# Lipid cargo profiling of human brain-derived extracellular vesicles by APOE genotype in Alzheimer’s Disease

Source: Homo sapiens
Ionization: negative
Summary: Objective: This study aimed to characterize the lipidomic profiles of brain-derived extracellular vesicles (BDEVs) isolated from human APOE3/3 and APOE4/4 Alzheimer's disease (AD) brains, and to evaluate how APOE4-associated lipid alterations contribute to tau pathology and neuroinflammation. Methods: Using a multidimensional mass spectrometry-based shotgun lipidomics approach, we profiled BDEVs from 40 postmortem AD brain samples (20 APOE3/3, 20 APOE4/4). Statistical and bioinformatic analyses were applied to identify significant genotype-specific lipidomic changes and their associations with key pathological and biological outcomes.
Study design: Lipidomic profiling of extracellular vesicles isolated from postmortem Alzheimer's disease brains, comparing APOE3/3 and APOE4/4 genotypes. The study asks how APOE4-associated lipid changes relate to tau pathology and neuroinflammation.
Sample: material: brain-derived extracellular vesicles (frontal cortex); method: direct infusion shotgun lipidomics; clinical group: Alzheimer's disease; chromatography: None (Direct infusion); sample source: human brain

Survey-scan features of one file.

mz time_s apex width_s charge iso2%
580.964 63 2.1e5 11 - -
791.942 63 1.6e5 6 - -
954.930 63 1.9e5 10 - -
680.958 63 1.7e5 8 - -
893.433 64 2.1e5 6 - -
888.568 64 1.8e5 3 - -
780.952 64 1.6e5 6 - -
692.944 65 1.1e6 6 - -
742.941 65 1.0e6 6 - -
775.937 65 8.0e5 6 1 -
709.945 65 8.0e5 10 - -
838.562 65 7.5e5 6 - -
875.930 65 7.3e5 6 1 -
816.578 65 6.1e5 6 1 -
925.927 65 6.0e5 6 1 -
858.929 65 5.0e5 6 1 -
809.939 65 4.7e5 6 - -
626.952 65 4.5e5 6 - -
702.517 65 4.4e5 6 - -
837.550 65 3.9e5 6 - -
992.925 65 3.8e5 6 - -
693.446 65 3.4e5 9 - -
699.498 65 3.1e5 6 - -
941.923 65 3.1e5 6 - -
660.450 65 2.9e5 12 - -
813.550 65 2.7e5 6 - -
826.435 65 2.7e5 12 - -
761.518 65 2.7e5 6 - -
861.551 65 2.6e5 6 - -
712.989 65 2.6e5 4 2 -
717.942 65 2.5e5 8 - -
976.426 65 2.4e5 6 - -
727.005 65 2.4e5 5 - -
891.925 65 2.4e5 6 - -
608.954 65 2.3e5 6 - -
909.428 65 2.1e5 6 1 -
926.429 65 2.1e5 6 2 -
800.934 65 2.0e5 6 - -
558.956 65 2.0e5 6 - -
590.952 65 1.9e5 11 - -
790.940 65 1.7e5 9 - -
650.944 65 1.7e5 3 - -
728.906 65 1.6e5 7 - -
900.928 65 1.6e5 6 - -
774.531 65 1.5e5 6 - -
825.934 65 8.1e5 9 - -
759.942 65 6.5e5 6 - -
892.931 65 5.8e5 6 - -
904.656 65 4.2e5 6 - -
584.952 65 3.3e5 6 - -
758.935 65 3.3e5 12 - -
846.641 65 3.1e5 6 - -
776.438 65 3.0e5 13 2 -
560.455 65 2.9e5 6 - -
784.551 65 2.7e5 6 - -
726.441 65 2.5e5 6 - -
820.934 65 2.4e5 15 - -
854.936 65 2.2e5 10 - -
850.931 65 2.1e5 6 - -
600.496 65 2.1e5 6 - -
848.545 65 2.0e5 6 - -
879.608 65 2.0e5 6 - -
933.925 65 1.8e5 3 - -
810.440 65 1.8e5 7 - -
745.504 65 1.7e5 11 - -
591.952 65 1.7e5 7 - -
778.903 65 1.6e5 4 - -
918.666 69 1.8e5 4 - -
836.541 71 9.3e5 2 - -
887.559 71 7.6e5 2 - -
750.546 71 4.0e5 2 - -
778.577 71 2.1e5 2 1 -
842.594 71 1.8e5 4 - -
889.629 71 2.0e6 2 1 -
642.947 71 1.1e6 6 - -
773.536 71 4.8e5 2 - -
806.549 71 3.5e5 2 - -
775.551 71 3.5e5 2 - -
610.453 71 2.9e5 3 - -
672.272 71 2.9e5 2 - -
727.510 71 2.7e5 2 - -
876.432 71 2.6e5 2 - -
593.452 71 2.6e5 5 - -
840.578 71 2.5e5 2 - -
802.562 71 2.4e5 2 - -
808.550 71 2.3e5 2 - -
976.426 71 2.1e5 2 - -
864.572 71 2.1e5 2 - -
919.640 71 2.0e5 2 - -
693.472 71 2.0e5 2 - -
943.430 71 2.0e5 4 - -
884.541 71 1.9e5 2 - -
760.444 71 1.9e5 2 - -
846.551 71 1.9e5 2 - -
712.990 71 1.8e5 2 - -
630.542 71 1.7e5 2 1 -
791.559 71 1.6e5 3 - -
914.642 71 1.6e5 2 - -
728.563 71 1.6e5 3 - -
841.932 71 1.5e5 4 - -
908.642 75 2.6e5 2 - -
888.570 75 1.6e5 3 - -
876.671 82 2.2e5 6 - -
788.546 83 9.9e6 5 1 11
885.551 83 4.2e6 5 1 14
888.625 83 3.3e6 5 1 -
834.530 83 2.5e6 5 1 -
565.440 83 2.4e6 7 1 31
786.530 83 2.1e6 5 1 -
906.636 83 1.6e6 5 1 14
902.641 83 1.0e6 5 1 -
701.514 83 9.2e5 6 1 11
916.656 83 8.8e5 6 1 17
844.645 83 8.3e5 5 - -
747.519 83 7.8e5 5 1 -
671.268 83 7.1e5 5 1 31
816.578 83 6.6e5 5 1 13
838.562 83 6.4e5 5 1 -
814.562 83 6.4e5 5 1 -
857.520 83 6.4e5 3 1 -
810.529 83 6.1e5 5 1 -
892.620 83 5.8e5 5 1 19
773.535 83 5.2e5 5 1 16
812.546 83 5.0e5 5 1 -
597.430 83 4.4e5 3 1 -
863.659 83 4.4e5 6 - -
749.535 83 4.3e5 5 1 18
932.651 83 4.2e5 5 1 -
920.652 83 4.0e5 5 1 -
775.550 83 3.9e5 5 - -
863.567 83 3.9e5 5 1 17
777.566 83 3.7e5 5 1 -
883.536 83 3.6e5 5 1 -
918.636 83 3.5e5 5 1 -
673.482 83 3.4e5 5 1 -
806.548 83 3.4e5 3 1 59
942.928 83 3.3e5 5 - -
699.498 83 3.2e5 5 1 -
792.533 83 2.9e5 6 - -
866.593 83 2.7e5 3 1 -
876.625 83 2.7e5 5 1 -
784.551 83 2.6e5 6 - -
861.551 83 2.5e5 3 1 -
816.533 83 2.5e5 5 1 35
725.495 83 2.4e5 3 2 -
767.521 83 2.4e5 5 - -
878.604 83 2.4e5 5 1 -
886.609 83 2.4e5 3 1 -
846.661 83 2.3e5 3 - -
747.499 83 2.1e5 5 1 -
758.535 83 2.1e5 5 - -
712.487 83 2.1e5 5 2 -
846.550 83 2.0e5 5 1 77
849.663 83 2.0e5 3 - -
842.593 83 2.0e5 5 1 -
931.520 83 2.0e5 3 1 -
800.546 83 1.9e5 3 1 -
802.524 83 1.9e5 4 1 -
909.551 83 1.9e5 5 1 -
802.561 83 1.9e5 5 1 -
874.655 83 1.9e5 5 - -
824.547 83 1.8e5 5 - -
640.348 83 1.8e5 3 1 -
716.525 83 1.7e5 5 - -
872.676 83 1.6e5 5 1 -
693.472 83 1.6e5 5 1 -
774.530 83 1.6e5 5 1 -
745.504 83 1.6e5 3 - -
904.620 83 1.1e6 5 1 -
760.514 83 5.7e5 6 1 -
766.540 83 2.4e5 5 - -
833.519 83 1.7e5 4 - -
759.519 83 1.5e5 5 - -
836.541 94 7.1e5 3 - -
904.620 95 1.0e6 3 - -
891.645 95 4.6e5 3 1 -
702.517 95 3.9e5 2 1 -
863.567 95 3.4e5 3 1 -
858.524 95 2.9e5 3 1 -
806.549 95 2.7e5 3 - -
811.533 95 2.6e5 3 - -
766.540 95 2.4e5 3 - -
813.550 95 2.2e5 3 - -
861.551 95 2.2e5 2 - -
878.604 95 2.2e5 3 - -
713.997 95 2.0e5 2 - -
931.520 95 2.0e5 2 - -
886.609 95 2.0e5 3 - -
747.499 95 1.9e5 2 - -
758.535 95 1.6e5 3 - -
674.485 95 1.6e5 2 - -
738.504 95 1.6e5 2 - -
744.556 95 1.6e5 4 - -
640.348 95 1.5e5 2 - -
888.625 98 2.8e6 2 1 -
904.620 98 9.9e5 2 1 -
916.656 98 7.2e5 2 - -
903.644 98 4.9e5 2 1 -
749.535 98 3.9e5 7 - -
920.652 98 3.7e5 2 - -
863.567 98 3.3e5 2 1 -
883.536 98 2.8e5 2 - -
748.524 98 2.6e5 6 - -
861.551 98 2.2e5 2 - -
846.551 98 2.0e5 4 1 69
834.624 98 1.9e5 2 - -
872.676 98 1.7e5 2 - -
909.551 98 1.5e5 2 - -
864.652 98 2.5e5 5 - -
762.522 98 1.7e5 7 - -
876.671 98 1.6e5 9 - -
802.561 100 1.6e5 3 - -
857.520 100 6.3e5 2 - -
672.272 100 2.8e5 3 - -
673.265 100 2.5e5 3 - -
921.655 100 2.0e5 7 - -
931.521 100 1.9e5 2 - -
807.552 100 1.6e5 3 - -
727.509 107 2.3e5 6 - -
807.552 107 1.7e5 6 - -
808.932 107 1.7e5 5 - -
890.641 108 1.1e6 6 - -
892.620 108 6.6e5 6 - -
932.651 108 4.8e5 6 - -
876.670 108 1.8e5 6 - -
865.655 108 1.8e5 6 - -
887.558 108 6.4e5 6 1 -
903.644 108 6.1e5 6 1 -
918.636 108 3.9e5 6 - -
878.605 108 2.8e5 6 1 -
876.625 108 2.6e5 6 - -
768.515 108 1.6e5 7 1 -
918.666 108 1.5e5 6 - -
921.655 109 2.5e5 6 1 -
673.482 111 3.2e5 6 - -
933.655 111 2.6e5 6 - -
846.642 111 2.4e5 6 - -
846.660 111 1.9e5 6 - -
740.501 111 1.7e5 6 - -
867.596 111 1.5e5 5 - -
862.655 123 9.1e5 3 1 31
770.529 123 7.4e5 4 - -
845.648 123 4.9e5 4 - -
893.623 123 3.8e5 3 1 -
726.502 123 3.0e5 6 - -
846.641 123 2.4e5 5 - -
888.670 123 2.3e5 3 1 -
712.989 123 2.3e5 2 - -
587.501 123 2.3e5 4 - -
861.551 123 2.3e5 7 - -
864.571 123 2.2e5 3 - -
875.931 123 2.1e5 3 - -
675.942 123 2.0e5 5 - -
942.928 123 1.9e5 3 - -
858.929 123 1.9e5 3 - -
992.924 123 1.9e5 3 - -
728.012 123 1.8e5 2 - -
958.922 123 1.7e5 3 - -
724.487 123 1.6e5 3 - -
862.637 123 1.6e5 6 - -
925.927 123 1.5e5 3 - -
766.572 123 9.6e5 7 - -
763.554 123 2.5e5 4 - -
740.501 123 1.9e5 5 - -
874.655 123 1.9e5 7 - -
588.494 123 1.6e5 5 - -
739.534 123 1.6e5 4 - -
849.643 133 3.1e5 7 - -
726.545 142 4.0e5 6 1 -
700.529 142 2.9e5 16 1 -
771.534 142 2.8e5 13 - -
876.625 142 2.7e5 5 - -
933.655 142 2.5e5 5 - -
742.540 142 2.4e5 5 1 -
824.576 142 2.3e5 17 - -
813.549 142 2.2e5 5 - -
872.676 142 2.1e5 4 - -
866.593 142 2.1e5 5 - -
716.524 142 2.1e5 5 - -
834.624 142 2.1e5 12 - -
744.556 142 2.0e5 5 1 -
712.487 142 2.0e5 5 - -
844.564 142 2.0e5 6 1 -
798.552 142 1.7e5 3 - -
776.558 142 1.6e5 5 - -
824.547 142 1.6e5 5 - -
865.656 142 1.5e5 5 1 -
807.553 142 1.5e5 5 - -
747.499 151 2.0e5 6 1 -
788.546 152 9.3e6 3 1 11
885.551 152 4.0e6 3 1 15
888.625 152 3.2e6 3 1 29
834.530 152 2.2e6 6 - -
786.530 152 2.0e6 6 1 -
835.534 152 1.9e6 3 1 18
906.636 152 1.4e6 3 1 13
904.620 152 1.2e6 3 1 -
902.641 152 9.7e5 3 1 -
701.514 152 8.8e5 5 1 9
916.656 152 8.4e5 3 1 -
844.645 152 8.2e5 16 - -
747.519 152 7.7e5 5 1 -
838.561 152 6.8e5 3 1 -
814.562 152 6.7e5 3 1 -
860.640 152 6.7e5 16 1 -
671.268 152 6.6e5 6 - -
857.520 152 6.5e5 4 1 -
816.578 152 6.2e5 3 1 -
892.620 152 5.8e5 3 1 -
767.565 152 5.1e5 17 1 -
760.514 152 5.0e5 6 1 -
810.529 152 5.0e5 3 1 -
773.535 152 4.7e5 3 - -
812.547 152 4.4e5 3 - -
932.651 152 4.2e5 3 - -
749.535 152 4.0e5 3 - -
863.567 152 3.9e5 3 1 22
883.536 152 3.6e5 5 1 -
920.652 152 3.6e5 3 1 -
673.482 152 3.5e5 5 1 -
777.566 152 3.4e5 3 - -
848.640 152 3.3e5 8 - -
775.550 152 3.2e5 5 - -
918.636 152 3.1e5 3 1 -
806.549 152 3.1e5 3 - -
699.498 152 3.1e5 3 1 -
762.567 152 2.8e5 10 - -
725.495 152 2.6e5 3 2 -
878.604 152 2.6e5 3 1 -
858.660 152 2.5e5 3 - -
974.833 152 2.4e5 5 - -
861.551 152 2.3e5 3 - -
886.609 152 2.3e5 6 1 -
713.495 152 2.2e5 5 2 -
784.551 152 2.2e5 3 1 -
970.942 152 2.2e5 10 - -
727.005 152 2.0e5 5 2 -
876.671 152 2.0e5 12 - -
738.541 152 2.0e5 6 - -
808.551 152 2.0e5 2 1 -
758.535 152 1.9e5 5 1 -
941.807 152 1.9e5 8 - -
846.660 152 1.9e5 10 - -
931.520 152 1.8e5 4 1 -
600.496 152 1.8e5 4 1 -
802.561 152 1.8e5 3 1 -
846.550 152 1.8e5 3 1 82
800.545 152 1.8e5 3 1 -
909.551 152 1.7e5 3 - -
630.496 152 1.7e5 10 - -
842.594 152 1.6e5 3 1 -
768.515 152 1.6e5 3 - -
640.348 152 1.6e5 5 1 -
792.938 152 1.6e5 7 - -
802.524 152 1.6e5 3 1 -
721.504 152 1.5e5 6 - -
630.541 152 1.5e5 12 - -
726.502 154 2.8e5 5 - -
905.659 154 2.0e5 3 - -
759.519 154 1.7e5 5 - -
888.567 154 1.6e5 2 - -
712.487 156 2.2e5 2 - -
556.318 156 1.6e5 2 - -
918.665 159 1.5e5 5 - -
821.568 160 2.4e5 6 - -
793.536 160 1.7e5 5 - -
764.524 161 1.9e5 5 - -
728.562 161 1.8e5 6 - -
701.532 161 1.6e5 5 - -
889.628 171 1.4e6 3 - -
902.641 171 9.8e5 3 1 -
701.513 171 7.6e5 3 - -
907.639 171 6.8e5 3 - -
857.520 171 5.6e5 3 - -
812.546 171 4.1e5 3 1 -
932.651 171 3.8e5 3 1 27
863.567 171 3.6e5 3 - -
883.536 171 3.0e5 3 - -
848.639 171 2.9e5 4 - -
699.498 171 2.8e5 3 - -
672.272 171 2.5e5 4 - -
673.264 171 2.4e5 3 1 -
784.551 171 2.2e5 3 1 -
713.495 171 2.2e5 3 - -
725.997 171 2.1e5 4 2 -
878.604 171 2.0e5 3 1 21
861.551 171 2.0e5 3 1 -
866.593 171 1.9e5 4 - -
758.535 171 1.8e5 3 - -
747.499 171 1.8e5 3 1 -
800.546 171 1.8e5 4 1 -
808.550 171 1.7e5 3 - -
824.547 171 1.6e5 4 1 -
791.557 171 1.5e5 3 - -
693.472 171 1.5e5 4 - -
909.551 171 1.5e5 4 1 -
917.660 171 4.0e5 4 - -
840.577 171 2.0e5 3 - -
727.510 171 1.7e5 3 2 -
738.504 171 1.7e5 3 1 -
